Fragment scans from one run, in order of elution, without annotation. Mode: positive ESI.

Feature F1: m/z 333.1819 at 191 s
149.0554 999
333.1769 229
302.1796 116
233.1318 110
323.1598 110
331.1498 108
321.3594 93
168.1113 91
213.1342 88
260.1477 88
211.1681 85
188.0438 82
134.1036 79
120.0436 76

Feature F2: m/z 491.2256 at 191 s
366.1429 999
367.1498 360
339.1364 168
489.3346 165
409.1642 141
396.0332 127
213.1545 124
218.0522 120
398.9883 120
454.2716 117
83.0833 113
172.0472 110
166.0851 106
398.1304 103

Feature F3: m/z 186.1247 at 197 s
163.1116 999
145.1024 357
181.1252 321
186.1254 321
127.0931 176
107.0495 157
75.0201 135
77.0057 94
124.0826 72
135.9935 72
164.1174 68
155.0509 63
93.0310 55

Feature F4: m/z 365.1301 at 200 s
294.1348 999
274.9189 803
125.0792 673
271.1063 651
323.1281 651
314.9549 630
250.0482 608
213.1556 565
265.1814 565
349.0853 565
359.2332 565
152.1117 543
257.2141 521
323.0901 521

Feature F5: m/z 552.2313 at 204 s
511.2036 999
512.1992 291
413.2374 281
331.0673 200
493.1928 194
261.1067 191
494.1916 157
514.1706 148
337.1102 130
527.1921 130
89.0528 124
102.0639 124
332.0582 121
431.2451 121

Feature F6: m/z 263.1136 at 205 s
261.1080 999
263.1154 399
241.0302 49
206.1140 38
229.1952 37
212.9853 35
237.0425 32
224.1117 31
254.1472 30
171.9807 29
208.0181 29
141.0911 26
260.0203 26
145.0557 24

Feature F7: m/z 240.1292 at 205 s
163.0721 999
105.0291 376
117.0863 121
164.0760 109
106.0336 35

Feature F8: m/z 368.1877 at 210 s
368.1877 999
366.1358 320
308.1707 213
322.1831 93
205.1199 91
366.2521 91
80.0427 79
257.0891 70
127.0528 68
155.1053 68
335.0050 68
130.0188 66
300.8318 66
352.6996 66

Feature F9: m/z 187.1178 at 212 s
187.1184 999
163.1133 172
133.0663 115
159.0041 115
167.0135 81
128.9393 61
163.9315 61
183.0192 54

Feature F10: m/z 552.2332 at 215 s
529.2076 999
530.2172 701
511.2030 447
413.2313 298
493.2043 275
369.2834 195
395.2272 189
359.1332 172
431.2462 165
339.1252 155
512.2049 139
511.1714 122
513.2020 122
549.3498 122

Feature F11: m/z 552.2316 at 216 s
529.2141 999
511.2070 275
530.2164 248
547.2225 245
493.1939 119
531.2141 119
413.2356 118
395.2209 95
357.2753 86
414.2394 65
512.2068 59
431.2453 43
548.2209 43
432.2441 40

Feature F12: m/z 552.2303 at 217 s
529.2136 999
547.2253 310
530.2169 307
511.1998 256
413.2320 189
493.1924 188
395.2199 132
548.2265 108
531.2036 88
431.2438 74
512.2155 70
494.1991 67
449.2603 53
357.2749 45

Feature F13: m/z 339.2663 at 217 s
337.1030 999
321.2566 74
339.2702 61
337.2370 34
322.2566 34
337.1992 30
180.0839 27
197.1315 22
223.1396 22
162.1096 22
309.8697 22
225.1553 21
322.2292 21

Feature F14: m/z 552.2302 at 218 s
529.2125 999
530.2146 320
547.2231 301
511.2026 269
395.2284 142
357.2784 130
413.2331 112
431.2425 107
531.2111 106
493.1960 102
513.2000 65
221.1454 62
396.2321 61
548.2178 57

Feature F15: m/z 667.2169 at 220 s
353.0992 999
337.1026 502
354.1034 197
338.1043 171
528.2387 44
551.7077 44
339.1099 41
355.1090 39
665.4322 39
643.2454 38
323.1610 34
519.0583 31
351.2078 29
573.2309 28

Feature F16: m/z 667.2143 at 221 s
353.0963 999
337.1053 395
354.1103 158
355.0881 105
564.0457 102
338.1104 97
301.1562 80
514.9857 78
593.9924 76
653.2752 73
348.8459 71
665.3535 71
392.1570 68
619.2797 66

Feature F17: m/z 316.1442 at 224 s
180.0996 999
149.0567 882
314.3370 246
222.0446 130
303.1677 126
240.0525 118
204.0379 91
150.0595 76
124.0766 69
181.1024 68
304.1642 65
199.1546 49
279.2215 49
305.1806 49

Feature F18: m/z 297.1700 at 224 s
166.0836 999
154.0737 720
180.1003 716
126.0891 466
235.1295 393
167.0855 236
172.0904 234
124.0708 139
131.0683 122
164.0663 122
125.0776 104
173.1268 102
85.0214 95
165.0736 95

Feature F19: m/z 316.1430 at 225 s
149.0570 999
180.0982 699
314.3421 221
303.1718 177
150.0622 126
125.0803 69
304.1656 68
181.1072 66
242.0709 65
240.0509 63
222.0420 61
124.0718 52
157.0835 51
279.2353 44

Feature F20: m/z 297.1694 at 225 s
166.0845 999
154.0710 961
180.1000 585
235.1271 504
126.0852 290
125.0837 238
131.0705 221
291.1660 166
172.0834 157
164.0825 140
167.0846 124
181.1036 105
277.2112 100
213.9877 95

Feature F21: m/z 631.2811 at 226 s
631.2767 999
329.1109 159
493.2245 129
509.2131 120
344.2306 116
511.2217 116
509.1576 113
314.1508 110
452.1677 110
115.9582 101
512.8190 98
535.8379 98
152.8858 95
455.2005 89

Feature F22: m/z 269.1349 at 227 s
269.1314 999
121.0982 98
248.1143 98
153.0819 90
226.1133 82
167.1405 79
229.0420 65
156.9837 59
249.1215 56
267.1654 56
233.0635 48

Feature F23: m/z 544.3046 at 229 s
162.1107 999
544.3036 449
485.2357 305
337.1059 200
486.2299 75
541.2684 75
541.3377 73
362.1207 58
498.4601 58
447.2707 54
163.1118 48
497.3240 48
268.8987 45
347.1593 43

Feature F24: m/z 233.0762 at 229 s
233.0785 999
191.9446 115
165.1234 112
230.9076 83
201.0847 77
209.0658 77
122.0367 72
210.9536 72
227.1023 63
214.9168 54
188.9677 49
215.0092 49

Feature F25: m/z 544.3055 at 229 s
162.1097 999
544.3029 276
485.2292 182
337.1010 135
163.1145 80
280.1728 67
358.1943 62
542.3284 61
331.2152 55
383.2112 55
387.2295 55
483.1430 50
328.1926 47
541.3113 47

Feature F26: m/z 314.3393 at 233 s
314.3403 999
149.0556 626
279.2330 116
150.0605 69
244.1257 40
267.1410 40
105.0277 39
97.1002 35
277.2113 35
197.0125 34
129.0829 33
101.0835 29
295.2379 29
188.0193 28

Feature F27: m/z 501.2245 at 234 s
142.9355 999
498.1754 253
499.2667 122
405.1939 117
175.1437 97
273.1815 92
499.1968 83
467.3025 81
143.9355 78
470.0561 75
486.2276 75
193.0815 72
264.2354 72
265.1706 72

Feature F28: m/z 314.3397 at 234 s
149.0583 999
314.3430 845
312.3258 59
150.0444 51
267.2054 48
261.1853 45
234.9721 41
151.1239 38
265.1207 38
278.2522 38
174.1797 37
141.0861 34
210.8857 34
137.0870 32

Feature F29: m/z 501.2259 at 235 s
142.9350 999
498.1812 269
499.1783 154
160.9457 106
501.2225 102
299.1661 75
321.2091 75
425.1445 72
451.2616 70
223.1229 63
440.3290 61
210.0722 59
270.1965 59
498.8110 59

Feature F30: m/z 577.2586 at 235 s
513.2166 999
495.2122 417
531.2304 190
514.2186 188
496.2092 152
337.1046 138
387.2406 118
415.2469 111
433.2633 109
415.2801 108
515.2166 100
557.3359 98
397.2385 93
554.2449 93

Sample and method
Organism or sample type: Homo sapiens
MS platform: maXis
Material: feces
Clinical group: healthy
Title: DrugMetabolism
Keywords: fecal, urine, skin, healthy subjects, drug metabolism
